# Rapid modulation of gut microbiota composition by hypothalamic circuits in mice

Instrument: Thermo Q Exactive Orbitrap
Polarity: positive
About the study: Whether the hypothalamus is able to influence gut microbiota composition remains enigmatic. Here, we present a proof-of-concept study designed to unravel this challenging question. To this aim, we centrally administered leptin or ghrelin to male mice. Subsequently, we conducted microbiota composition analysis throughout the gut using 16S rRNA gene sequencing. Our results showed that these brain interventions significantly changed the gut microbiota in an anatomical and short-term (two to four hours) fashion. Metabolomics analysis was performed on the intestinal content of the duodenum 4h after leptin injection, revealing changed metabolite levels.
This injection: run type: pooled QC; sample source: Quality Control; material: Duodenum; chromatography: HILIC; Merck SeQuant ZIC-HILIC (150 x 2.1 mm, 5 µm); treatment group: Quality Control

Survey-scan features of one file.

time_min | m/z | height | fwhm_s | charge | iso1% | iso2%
4.90 | 176.164 | 7.8e4 | 20 | - | - | -
4.90 | 474.255 | 7.8e4 | 13 | - | - | -
4.90 | 428.250 | 7.7e4 | 36 | - | - | -
4.90 | 409.244 | 7.6e4 | 23 | - | - | -
4.90 | 150.047 | 7.6e4 | 26 | - | - | -
4.90 | 184.060 | 7.2e4 | 16 | - | - | -
4.90 | 109.101 | 7.2e4 | 13 | - | - | -
4.90 | 240.196 | 6.7e4 | 23 | - | - | -
4.90 | 100.039 | 6.7e4 | 108 | - | - | -
4.90 | 192.138 | 6.4e4 | 36 | - | - | -
4.90 | 589.352 | 6.1e4 | 23 | - | - | -
4.90 | 152.082 | 5.7e4 | 56 | - | - | -
4.90 | 444.244 | 5.4e4 | 26 | - | - | -
4.90 | 149.049 | 5.3e4 | 33 | - | - | -
4.90 | 148.051 | 4.8e4 | 20 | - | - | -
4.90 | 151.112 | 4.8e4 | 16 | - | - | -
4.90 | 208.133 | 4.6e4 | 13 | - | - | -
4.90 | 148.091 | 4.2e4 | 23 | - | - | -
4.90 | 188.092 | 3.8e4 | 23 | - | - | -
4.90 | 744.552 | 3.5e4 | 30 | - | - | -
4.95 | 194.154 | 1.1e6 | 16 | 1 | 13 | -
4.95 | 512.467 | 4.9e5 | 10 | 1 | 24 | -
4.95 | 333.217 | 2.1e5 | 20 | - | - | -
4.95 | 205.097 | 1.5e5 | 16 | - | - | -
4.95 | 148.038 | 1.4e5 | 20 | - | - | -
4.95 | 149.042 | 1.4e5 | 36 | - | - | -
4.95 | 81.042 | 1.0e5 | 82 | - | - | -
4.95 | 450.394 | 8.1e4 | 13 | - | - | -
4.95 | 102.037 | 7.5e4 | 33 | - | - | -
4.95 | 105.070 | 5.1e4 | 20 | - | - | -
4.95 | 147.994 | 4.6e4 | 26 | - | - | -
4.95 | 892.436 | 4.1e4 | 13 | - | - | -
5.01 | 138.091 | 5.2e5 | 33 | - | - | -
5.01 | 214.180 | 3.5e5 | 20 | - | - | -
5.01 | 208.064 | 1.3e5 | 16 | - | - | -
5.01 | 286.237 | 5.9e4 | 13 | - | - | -
5.01 | 86.024 | 4.1e4 | 30 | - | - | -
5.06 | 130.159 | 1.4e6 | 16 | - | - | -
5.06 | 476.373 | 7.1e5 | 13 | - | - | -
5.06 | 166.123 | 3.7e5 | 16 | - | - | -
5.06 | 176.118 | 3.7e5 | 26 | - | - | -
5.06 | 293.113 | 3.5e5 | 16 | - | - | -
5.06 | 316.211 | 3.5e5 | 16 | - | - | -
5.06 | 243.170 | 2.0e5 | 16 | - | - | -
5.06 | 541.196 | 1.6e5 | 20 | - | - | -
5.06 | 236.164 | 1.0e5 | 16 | - | - | -
5.06 | 223.144 | 8.2e4 | 20 | - | - | -
5.06 | 156.102 | 5.0e4 | 43 | - | - | -
5.06 | 167.081 | 3.7e4 | 43 | - | - | -
5.12 | 450.358 | 1.7e6 | 13 | 1 | 33 | -
5.12 | 442.388 | 1.2e6 | 13 | - | - | -
5.12 | 446.326 | 1.1e6 | 10 | 1 | 32 | -
5.12 | 245.076 | 9.1e5 | 13 | - | - | -
5.12 | 113.034 | 6.2e5 | 16 | - | - | -
5.12 | 286.310 | 5.8e5 | 30 | 1 | 20 | -
5.12 | 146.154 | 4.9e5 | 16 | - | - | -
5.12 | 440.373 | 3.4e5 | 13 | - | - | -
5.12 | 514.283 | 2.9e5 | 39 | 1 | 37 | -
5.12 | 110.035 | 2.6e5 | 13 | - | - | -
5.12 | 153.034 | 2.3e5 | 10 | - | - | -
5.12 | 343.267 | 2.2e5 | 10 | - | - | -
5.12 | 190.107 | 1.8e5 | 13 | - | - | -
5.12 | 154.025 | 1.7e5 | 13 | - | - | -
5.12 | 777.394 | 1.7e5 | 20 | 1 | 53 | -
5.12 | 170.067 | 8.1e4 | 13 | - | - | -
5.12 | 154.061 | 6.3e4 | 36 | - | - | -
5.12 | 196.133 | 6.0e4 | 36 | - | - | -
5.12 | 364.116 | 5.3e4 | 16 | - | - | -
5.12 | 108.081 | 4.4e4 | 82 | - | - | -
5.17 | 185.107 | 6.1e5 | 16 | - | - | -
5.17 | 414.321 | 4.5e5 | 13 | - | - | -
5.17 | 154.038 | 3.5e5 | 16 | - | - | -
5.17 | 139.061 | 3.2e5 | 16 | - | - | -
5.17 | 668.331 | 2.3e5 | 20 | 1 | 40 | -
5.17 | 257.113 | 2.0e5 | 23 | - | - | -
5.23 | 414.357 | 1.9e6 | 13 | 1 | 24 | -
5.23 | 412.342 | 6.7e5 | 13 | 1 | 23 | -
5.23 | 83.058 | 5.4e5 | 20 | - | - | -
5.23 | 685.358 | 4.3e5 | 16 | 1 | 40 | -
5.23 | 85.026 | 3.5e5 | 16 | - | - | -
5.23 | 83.040 | 2.7e5 | 20 | - | - | -
5.23 | 85.025 | 1.0e5 | 16 | - | - | -
5.23 | 210.123 | 1.0e5 | 16 | - | - | -
5.23 | 60.079 | 8.0e4 | 20 | - | - | -
5.23 | 174.149 | 7.8e4 | 13 | - | - | -
5.23 | 69.068 | 7.8e4 | 13 | - | - | -
5.23 | 284.295 | 7.5e4 | 16 | - | - | -
5.23 | 131.081 | 7.4e4 | 20 | - | - | -
5.23 | 171.113 | 4.5e4 | 23 | - | - | -
5.23 | 115.095 | 4.4e4 | 33 | - | - | -
5.23 | 209.138 | 3.8e4 | 33 | - | - | -
5.28 | 85.027 | 9.8e5 | 16 | - | - | -
5.28 | 102.091 | 8.1e5 | 36 | - | - | -
5.28 | 410.289 | 8.1e5 | 13 | 1 | 29 | -
5.28 | 420.310 | 5.8e5 | 10 | - | - | -
5.28 | 196.170 | 5.5e5 | 16 | - | - | -
5.28 | 384.311 | 5.0e5 | 13 | - | - | -
5.28 | 164.107 | 1.8e5 | 20 | - | - | -
5.28 | 277.154 | 1.8e5 | 13 | - | - | -
5.28 | 434.203 | 1.4e5 | 33 | - | - | -
5.28 | 151.123 | 1.2e5 | 20 | - | - | -
5.28 | 519.113 | 1.1e5 | 16 | - | - | -
5.28 | 272.295 | 9.4e4 | 33 | - | - | -
5.28 | 165.102 | 9.0e4 | 36 | - | - | -
5.28 | 189.069 | 8.6e4 | 16 | - | - | -
5.28 | 161.107 | 5.9e4 | 69 | - | - | -
5.28 | 267.172 | 4.8e4 | 82 | - | - | -
5.28 | 126.128 | 4.1e4 | 33 | - | - | -
5.28 | 117.066 | 3.6e4 | 29 | - | - | -
5.34 | 470.347 | 1.1e6 | 13 | - | - | -
5.34 | 124.112 | 9.0e5 | 16 | 1 | 7 | -
5.34 | 392.279 | 7.7e5 | 13 | - | - | -
5.34 | 175.071 | 1.1e5 | 29 | - | - | -
5.34 | 380.279 | 6.3e4 | 16 | - | - | -
5.39 | 358.295 | 1.8e6 | 13 | 1 | 20 | -
5.39 | 180.102 | 1.6e6 | 13 | 1 | 11 | -
5.39 | 366.263 | 1.3e6 | 13 | 1 | 23 | -
5.39 | 442.316 | 6.4e5 | 10 | - | - | -
5.39 | 390.321 | 3.6e5 | 13 | 1 | 28 | -
5.39 | 354.263 | 1.8e5 | 10 | - | - | -
5.39 | 156.059 | 1.6e5 | 20 | - | - | -
5.39 | 149.107 | 8.3e4 | 39 | - | - | -
5.39 | 264.126 | 5.6e4 | 16 | - | - | -
5.39 | 307.282 | 3.9e4 | 56 | - | - | -
5.39 | 460.377 | 3.6e4 | 26 | - | - | -
5.44 | 382.258 | 1.1e6 | 13 | - | - | -
5.44 | 438.321 | 1.1e6 | 16 | 1 | 25 | -
5.44 | 200.164 | 9.0e5 | 26 | 1 | 10 | -
5.44 | 170.117 | 6.2e5 | 16 | 1 | 9 | -
5.44 | 224.128 | 3.3e5 | 13 | - | - | -
5.44 | 67.042 | 3.2e5 | 23 | - | - | -
5.44 | 240.195 | 3.1e5 | 13 | - | - | -
5.44 | 83.081 | 2.1e5 | 23 | - | - | -
5.44 | 663.334 | 1.9e5 | 52 | 1 | 37 | -
5.44 | 357.213 | 1.7e5 | 29 | - | - | -
5.44 | 430.316 | 1.5e5 | 13 | - | - | -
5.44 | 253.093 | 1.3e5 | 13 | - | - | -
5.44 | 159.124 | 1.2e5 | 26 | - | - | -
5.44 | 358.271 | 1.0e5 | 13 | - | - | -
5.44 | 163.123 | 9.6e4 | 29 | - | - | -
5.44 | 570.324 | 8.9e4 | 13 | - | - | -
5.44 | 417.117 | 8.5e4 | 13 | - | - | -
5.44 | 202.180 | 7.4e4 | 26 | - | - | -
5.44 | 208.064 | 6.6e4 | 23 | - | - | -
5.44 | 178.122 | 5.9e4 | 16 | - | - | -
5.44 | 690.506 | 5.5e4 | 23 | - | - | -
5.44 | 128.143 | 5.4e4 | 29 | - | - | -
5.44 | 343.197 | 5.1e4 | 20 | - | - | -
5.44 | 141.066 | 4.9e4 | 92 | - | - | -
5.44 | 193.134 | 4.6e4 | 52 | - | - | -
5.44 | 148.112 | 4.5e4 | 16 | - | - | -
5.44 | 308.295 | 4.2e4 | 56 | - | - | -
5.44 | 210.149 | 4.2e4 | 16 | - | - | -
5.50 | 100.076 | 1.4e6 | 29 | - | - | -
5.50 | 414.284 | 9.3e5 | 13 | - | - | -
5.50 | 206.084 | 7.6e5 | 36 | 1 | 10 | 5
5.50 | 340.248 | 7.0e5 | 13 | 1 | 19 | -
5.50 | 330.263 | 4.9e5 | 13 | - | - | -
5.50 | 79.029 | 4.5e5 | 29 | - | - | -
5.50 | 328.248 | 4.0e5 | 16 | 1 | 18 | -
5.50 | 83.040 | 2.4e5 | 23 | - | - | -
5.50 | 204.113 | 2.3e5 | 20 | - | - | -
5.50 | 436.305 | 1.9e5 | 13 | - | - | -
5.50 | 345.130 | 8.5e4 | 16 | - | - | -
5.50 | 470.260 | 6.5e4 | 20 | - | - | -
5.50 | 216.196 | 5.1e4 | 23 | - | - | -
5.50 | 195.149 | 4.8e4 | 36 | - | - | -
5.50 | 222.149 | 4.6e4 | 26 | - | - | -
5.50 | 132.011 | 3.8e4 | 26 | - | - | -
5.55 | 245.186 | 1.1e6 | 13 | 1 | 14 | -
5.55 | 162.102 | 7.5e5 | 16 | 1 | 10 | -
5.55 | 412.305 | 7.3e5 | 13 | 1 | 30 | -
5.55 | 114.091 | 6.3e5 | 43 | - | - | -
5.55 | 398.290 | 3.9e5 | 13 | - | - | -
5.55 | 440.337 | 3.2e5 | 29 | 1 | 25 | -
5.55 | 154.123 | 3.0e5 | 13 | - | - | -
5.55 | 142.086 | 2.0e5 | 16 | - | - | -
5.55 | 402.212 | 1.8e5 | 13 | - | - | -
5.55 | 442.352 | 1.7e5 | 20 | - | - | -
5.55 | 137.107 | 1.6e5 | 33 | - | - | -
5.55 | 299.232 | 1.6e5 | 13 | - | - | -
5.55 | 472.276 | 1.1e5 | 20 | - | - | -
5.55 | 111.092 | 6.5e4 | 46 | - | - | -
5.55 | 184.108 | 5.2e4 | 26 | - | - | -
5.55 | 769.363 | 4.8e4 | 20 | - | - | -
5.55 | 226.165 | 3.9e4 | 46 | - | - | -
5.55 | 197.128 | 3.8e4 | 33 | - | - | -
5.61 | 147.115 | 1.8e5 | 13 | - | - | -
5.66 | 90.055 | 1.5e6 | 23 | - | - | -
5.66 | 100.076 | 1.4e6 | 23 | - | - | -
5.66 | 386.290 | 1.2e6 | 16 | 1 | 24 | -
5.66 | 498.324 | 1.1e6 | 16 | 1 | 29 | -
5.66 | 72.081 | 3.9e5 | 20 | - | - | -
5.66 | 458.348 | 3.5e5 | 10 | - | - | -
5.66 | 450.285 | 3.1e5 | 10 | - | - | -
5.66 | 410.290 | 3.0e5 | 20 | - | - | -
5.66 | 302.232 | 2.9e5 | 13 | - | - | -
5.66 | 146.111 | 2.9e5 | 13 | - | - | -
5.66 | 158.118 | 2.7e5 | 13 | - | - | -
5.66 | 312.217 | 2.3e5 | 16 | 1 | 21 | -
5.66 | 139.112 | 1.0e5 | 20 | - | - | -
5.66 | 515.352 | 9.5e4 | 13 | - | - | -
5.66 | 444.368 | 9.4e4 | 13 | - | - | -
5.66 | 146.109 | 9.2e4 | 13 | - | - | -
5.66 | 388.268 | 8.3e4 | 13 | - | - | -
5.66 | 219.097 | 5.9e4 | 13 | - | - | -
5.66 | 179.118 | 5.5e4 | 72 | - | - | -
5.66 | 387.224 | 5.0e4 | 20 | - | - | -
5.66 | 533.391 | 4.0e4 | 33 | - | - | -
5.66 | 175.108 | 3.9e4 | 49 | - | - | -
5.66 | 149.042 | 3.4e4 | 23 | - | - | -
5.72 | 83.080 | 2.4e5 | 26 | - | - | -
5.72 | 86.096 | 1.4e5 | 98 | - | - | -
5.72 | 271.092 | 1.4e5 | 13 | - | - | -
5.72 | 277.158 | 1.2e5 | 13 | - | - | -
5.72 | 196.133 | 6.3e4 | 13 | - | - | -
5.72 | 370.258 | 5.9e4 | 20 | - | - | -
5.72 | 139.123 | 4.4e4 | 13 | - | - | -
5.77 | 102.128 | 1.4e6 | 13 | - | - | -
5.77 | 130.123 | 9.6e4 | 20 | - | - | -
5.77 | 842.626 | 7.9e4 | 23 | 1 | 53 | -
5.77 | 181.133 | 7.1e4 | 20 | - | - | -
5.77 | 169.133 | 6.7e4 | 20 | - | - | -
5.77 | 134.096 | 4.1e4 | 16 | - | - | -
5.83 | 118.086 | 1.3e6 | 16 | - | - | -
5.83 | 206.048 | 6.7e5 | 39 | 1 | 8 | 5
5.83 | 190.097 | 6.0e5 | 13 | - | - | -
5.83 | 384.274 | 6.0e5 | 33 | 1 | 25 | -
5.83 | 176.128 | 5.8e5 | 10 | - | - | -
5.83 | 174.149 | 5.4e5 | 13 | - | - | -
5.83 | 114.128 | 4.8e5 | 13 | - | - | -
5.83 | 492.186 | 4.2e5 | 13 | - | - | -
5.83 | 410.104 | 2.8e5 | 16 | - | - | -
5.83 | 208.154 | 2.2e5 | 16 | - | - | -
5.83 | 83.040 | 2.2e5 | 26 | - | - | -
5.83 | 251.069 | 1.1e5 | 13 | - | - | -
5.83 | 228.159 | 1.0e5 | 13 | - | - | -
5.83 | 478.315 | 8.2e4 | 16 | - | - | -
5.83 | 168.138 | 5.2e4 | 20 | - | - | -
5.83 | 136.076 | 4.5e4 | 62 | - | - | -
5.83 | 86.023 | 4.1e4 | 108 | - | - | -
5.88 | 288.217 | 1.4e6 | 20 | 1 | 16 | -
5.88 | 480.277 | 1.1e6 | 42 | 1 | 31 | 4
5.88 | 456.332 | 6.8e5 | 39 | 1 | 27 | -
5.88 | 88.111 | 5.3e5 | 16 | - | - | -
5.88 | 156.138 | 4.9e5 | 13 | - | - | -
5.88 | 60.045 | 4.2e5 | 26 | - | - | -
5.88 | 190.050 | 3.0e5 | 13 | - | - | -
5.88 | 264.159 | 2.7e5 | 13 | - | - | -
5.88 | 536.325 | 2.6e5 | 42 | - | - | -
5.88 | 231.170 | 1.3e5 | 13 | - | - | -
5.88 | 771.380 | 9.6e4 | 13 | - | - | -
5.88 | 534.345 | 8.3e4 | 26 | - | - | -
5.88 | 534.362 | 7.1e4 | 20 | - | - | -
5.88 | 81.064 | 4.7e4 | 115 | - | - | -
5.88 | 126.021 | 4.0e4 | 49 | - | - | -
5.93 | 116.107 | 1.2e6 | 10 | - | - | -
5.93 | 498.288 | 9.8e5 | 39 | 1 | 28 | -
5.93 | 593.333 | 4.9e5 | 13 | - | - | -
5.93 | 533.367 | 2.3e5 | 39 | - | - | -
5.93 | 143.118 | 7.1e4 | 13 | - | - | -
5.99 | 89.109 | 2.5e5 | 10 | - | - | -
5.99 | 124.087 | 1.6e5 | 16 | - | - | -
5.99 | 125.107 | 1.1e5 | 16 | - | - | -
5.99 | 654.382 | 1.0e5 | 16 | - | - | -
5.99 | 112.112 | 8.7e4 | 16 | - | - | -
5.99 | 188.164 | 4.7e4 | 49 | - | - | -
5.99 | 340.223 | 3.5e4 | 13 | - | - | -
6.04 | 328.321 | 1.4e6 | 13 | 1 | 22 | -
6.04 | 158.154 | 1.2e6 | 13 | - | - | -
6.04 | 102.091 | 8.3e5 | 26 | - | - | -
6.04 | 310.310 | 1.1e5 | 20 | - | - | -
6.04 | 97.076 | 5.6e4 | 49 | - | - | -
6.04 | 316.223 | 5.2e4 | 16 | - | - | -
6.10 | 506.278 | 6.7e5 | 10 | - | - | -
6.10 | 496.272 | 6.5e5 | 10 | - | - | -
6.10 | 548.336 | 5.5e5 | 10 | - | - | -
6.10 | 408.310 | 2.3e5 | 33 | 1 | 21 | -
6.10 | 222.135 | 3.8e4 | 79 | - | - | -
6.15 | 529.294 | 7.6e5 | 13 | - | - | -
6.15 | 83.080 | 2.4e5 | 13 | - | - | -
6.15 | 180.102 | 2.1e5 | 13 | - | - | -
6.15 | 149.107 | 1.7e5 | 26 | - | - | -
6.15 | 391.197 | 9.3e4 | 13 | - | - | -
6.15 | 107.060 | 3.9e4 | 79 | - | - | -
6.15 | 210.055 | 3.8e4 | 30 | - | - | -
6.15 | 99.055 | 3.4e4 | 36 | - | - | -
6.21 | 144.138 | 1.9e6 | 13 | 1 | 10 | -
6.21 | 157.142 | 1.5e6 | 13 | - | - | -
6.21 | 137.046 | 1.5e6 | 23 | - | - | -
6.21 | 90.055 | 1.4e6 | 53 | - | - | -
6.21 | 118.086 | 1.4e6 | 50 | - | - | -
6.21 | 282.279 | 7.2e5 | 17 | 1 | 21 | -
6.21 | 142.123 | 6.8e5 | 23 | 1 | 8 | -
6.21 | 298.274 | 6.1e5 | 13 | 1 | 18 | -
6.21 | 200.164 | 4.5e5 | 23 | 1 | 10 | -
6.21 | 149.149 | 3.1e5 | 13 | - | - | -
6.21 | 205.082 | 2.5e5 | 13 | - | - | -
6.21 | 330.238 | 1.5e5 | 13 | - | - | -
6.21 | 130.109 | 1.3e5 | 23 | - | - | -
6.21 | 280.263 | 1.0e5 | 17 | - | - | -
6.21 | 550.351 | 9.7e4 | 30 | - | - | -
6.21 | 471.354 | 8.6e4 | 17 | - | - | -
6.21 | 329.181 | 7.2e4 | 20 | - | - | -
6.21 | 316.320 | 6.3e4 | 10 | - | - | -
6.21 | 126.091 | 4.6e4 | 66 | - | - | -
6.21 | 94.062 | 3.4e4 | 53 | - | - | -
6.26 | 100.076 | 1.4e6 | 26 | - | - | -
6.26 | 430.316 | 9.4e5 | 20 | 1 | 24 | -
6.26 | 286.274 | 5.8e5 | 13 | - | - | -
6.26 | 79.029 | 4.2e5 | 43 | - | - | -
6.26 | 72.081 | 4.2e5 | 43 | - | - | -
6.26 | 263.142 | 4.0e5 | 13 | - | - | -
6.26 | 213.123 | 2.0e5 | 20 | - | - | -
6.26 | 246.108 | 1.9e5 | 13 | - | - | -
6.26 | 574.313 | 1.7e5 | 10 | - | - | -
6.26 | 593.333 | 1.7e5 | 16 | - | - | -
6.26 | 248.131 | 1.6e5 | 13 | - | - | -
6.26 | 250.144 | 1.3e5 | 13 | - | - | -
6.26 | 70.065 | 1.3e5 | 20 | - | - | -
6.26 | 117.102 | 4.0e4 | 75 | - | - | -
6.32 | 358.258 | 1.0e6 | 13 | 1 | 20 | -
6.32 | 454.316 | 6.2e5 | 13 | 1 | 35 | -
6.32 | 142.086 | 6.0e5 | 20 | - | - | -
6.32 | 105.070 | 5.6e5 | 16 | - | - | -
6.32 | 302.214 | 4.6e5 | 13 | - | - | -
6.32 | 286.201 | 2.7e5 | 17 | - | - | -
6.32 | 476.302 | 1.7e5 | 20 | - | - | -
6.32 | 246.160 | 1.5e5 | 13 | - | - | -
6.32 | 382.258 | 7.4e4 | 17 | - | - | -
6.37 | 274.201 | 9.0e5 | 13 | - | - | -
6.37 | 230.175 | 7.8e5 | 13 | - | - | -
6.37 | 272.258 | 2.8e5 | 16 | - | - | -
6.37 | 350.207 | 2.0e5 | 16 | - | - | -
6.37 | 416.300 | 1.7e5 | 10 | - | - | -
6.37 | 356.243 | 1.7e5 | 10 | - | - | -
6.37 | 172.133 | 1.5e5 | 13 | - | - | -
6.37 | 181.133 | 1.1e5 | 23 | - | - | -
6.37 | 696.415 | 1.0e5 | 20 | - | - | -
6.37 | 123.093 | 1.0e5 | 13 | - | - | -
6.37 | 288.289 | 9.4e4 | 20 | - | - | -
6.37 | 135.092 | 7.0e4 | 23 | - | - | -
6.37 | 242.150 | 4.4e4 | 112 | - | - | -
6.37 | 786.599 | 3.8e4 | 33 | - | - | -
6.37 | 182.092 | 3.4e4 | 39 | - | - | -
6.43 | 146.096 | 1.5e6 | 10 | - | - | -
6.43 | 302.305 | 1.5e6 | 13 | 1 | 20 | -
6.43 | 164.074 | 1.1e6 | 13 | - | - | -
6.43 | 166.072 | 1.0e6 | 10 | - | - | -
6.43 | 218.113 | 8.8e5 | 13 | - | - | -
6.43 | 60.045 | 7.2e5 | 33 | - | - | -
6.43 | 398.290 | 6.6e5 | 13 | - | - | -
6.43 | 74.060 | 5.2e5 | 20 | - | - | -
6.43 | 774.542 | 5.1e5 | 13 | 1 | 47 | -
6.43 | 201.123 | 3.8e5 | 16 | - | - | -
6.43 | 201.087 | 3.2e5 | 13 | - | - | -
6.43 | 118.065 | 3.1e5 | 13 | - | - | -
6.43 | 363.133 | 3.0e5 | 10 | - | - | -
6.43 | 165.102 | 2.8e5 | 13 | - | - | -
6.43 | 67.042 | 2.8e5 | 56 | - | - | -
6.43 | 184.064 | 2.3e5 | 17 | - | - | -
6.43 | 804.590 | 1.8e5 | 10 | - | - | -
6.43 | 412.269 | 1.7e5 | 13 | - | - | -
6.43 | 144.081 | 1.2e5 | 16 | - | - | -
6.43 | 92.002 | 9.9e4 | 59 | - | - | -
6.43 | 330.227 | 9.8e4 | 13 | - | - | -
6.43 | 342.238 | 4.3e4 | 23 | - | - | -
6.48 | 776.558 | 1.8e6 | 13 | 1 | 55 | -
6.48 | 224.095 | 5.6e5 | 13 | - | - | -
6.48 | 300.199 | 4.4e5 | 13 | - | - | -
6.48 | 302.196 | 4.3e5 | 13 | 1 | 12 | -
6.48 | 780.588 | 3.0e5 | 20 | 1 | 45 | -
6.48 | 468.368 | 2.5e5 | 10 | - | - | -
6.48 | 258.170 | 1.2e5 | 20 | - | - | -
6.48 | 99.092 | 7.5e4 | 20 | - | - | -
6.48 | 156.102 | 5.7e4 | 20 | - | - | -
6.48 | 131.082 | 5.7e4 | 26 | - | - | -
6.54 | 724.527 | 1.6e6 | 13 | 1 | 47 | 16
6.54 | 752.558 | 1.3e6 | 17 | 1 | 50 | -
6.54 | 442.352 | 9.6e5 | 20 | 1 | 31 | -
6.54 | 316.211 | 4.3e5 | 10 | - | - | -
6.54 | 359.192 | 9.5e4 | 13 | - | - | -
6.54 | 438.321 | 8.9e4 | 23 | - | - | -
6.54 | 547.341 | 8.2e4 | 13 | - | - | -
6.54 | 722.510 | 5.5e4 | 20 | - | - | -
6.59 | 764.522 | 1.8e6 | 10 | 1 | 51 | -
6.59 | 102.091 | 1.5e6 | 30 | - | - | -
6.59 | 358.269 | 1.3e6 | 17 | 1 | 22 | -
6.59 | 440.337 | 9.6e5 | 13 | 1 | 30 | -
6.59 | 790.537 | 5.6e5 | 13 | 1 | 59 | -
6.59 | 444.368 | 5.5e5 | 17 | 1 | 30 | -
6.59 | 83.040 | 4.3e5 | 27 | - | - | -
6.59 | 274.183 | 2.0e5 | 13 | - | - | -
6.59 | 806.604 | 9.2e4 | 20 | 1 | 45 | -
6.59 | 302.206 | 6.2e4 | 13 | - | - | -
6.59 | 398.254 | 6.1e4 | 17 | - | - | -
6.65 | 83.080 | 4.4e5 | 27 | - | - | -
6.65 | 414.321 | 1.6e5 | 20 | - | - | -
6.65 | 782.567 | 1.3e5 | 17 | 1 | 38 | -
6.71 | 416.337 | 8.2e5 | 14 | 1 | 25 | -
